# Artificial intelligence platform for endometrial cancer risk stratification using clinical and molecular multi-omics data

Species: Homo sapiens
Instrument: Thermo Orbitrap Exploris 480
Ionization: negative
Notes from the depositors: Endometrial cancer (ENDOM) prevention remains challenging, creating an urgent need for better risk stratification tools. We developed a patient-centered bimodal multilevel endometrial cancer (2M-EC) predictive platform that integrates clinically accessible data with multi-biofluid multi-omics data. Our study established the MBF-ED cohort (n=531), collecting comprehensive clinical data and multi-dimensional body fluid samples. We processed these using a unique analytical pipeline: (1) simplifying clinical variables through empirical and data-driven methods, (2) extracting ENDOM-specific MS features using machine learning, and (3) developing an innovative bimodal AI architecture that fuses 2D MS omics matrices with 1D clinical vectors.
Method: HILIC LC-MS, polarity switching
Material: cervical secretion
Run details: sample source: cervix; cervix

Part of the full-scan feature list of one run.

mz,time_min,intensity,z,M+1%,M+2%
770.529,2.82,6.5e5,1,48,-
790.561,2.82,6.2e5,1,53,-
802.597,2.82,6.0e5,-,-,-
842.591,2.82,5.0e5,-,-,-
299.187,2.82,5.0e5,-,-,-
492.274,2.82,5.0e5,-,-,-
800.496,2.82,4.5e5,-,-,-
257.078,2.82,4.3e5,-,-,-
177.913,2.82,3.1e5,-,-,-
95.952,2.82,3.1e5,-,-,-
165.056,2.82,2.6e5,-,-,-
490.362,2.82,2.6e5,-,-,-
728.524,2.82,2.5e5,-,-,-
481.354,2.82,2.3e5,-,-,-
118.918,2.82,2.0e5,-,-,-
276.030,2.82,1.9e5,-,-,-
171.041,2.82,1.8e5,-,-,-
124.041,2.82,1.7e5,-,-,-
477.263,2.83,2.0e6,1,26,-
718.539,2.83,2.0e6,1,38,12
737.537,2.83,1.4e6,1,45,-
537.416,2.83,1.2e6,-,-,-
474.263,2.83,1.1e6,-,-,-
253.072,2.83,7.0e5,-,-,-
685.529,2.83,6.6e5,-,-,-
483.273,2.83,5.0e5,-,-,-
283.052,2.83,4.5e5,-,-,-
535.400,2.83,4.0e5,-,-,-
82.030,2.83,3.9e5,-,-,-
481.281,2.83,3.8e5,-,-,-
840.575,2.83,3.4e5,1,82,-
118.927,2.83,3.4e5,-,-,-
479.278,2.83,3.2e5,-,-,-
330.194,2.83,3.0e5,-,-,-
141.924,2.83,2.9e5,-,-,-
705.563,2.83,2.8e5,-,-,-
255.135,2.83,2.8e5,-,-,-
435.134,2.83,2.7e5,-,-,-
881.521,2.83,2.6e5,-,-,-
125.036,2.83,2.5e5,-,-,-
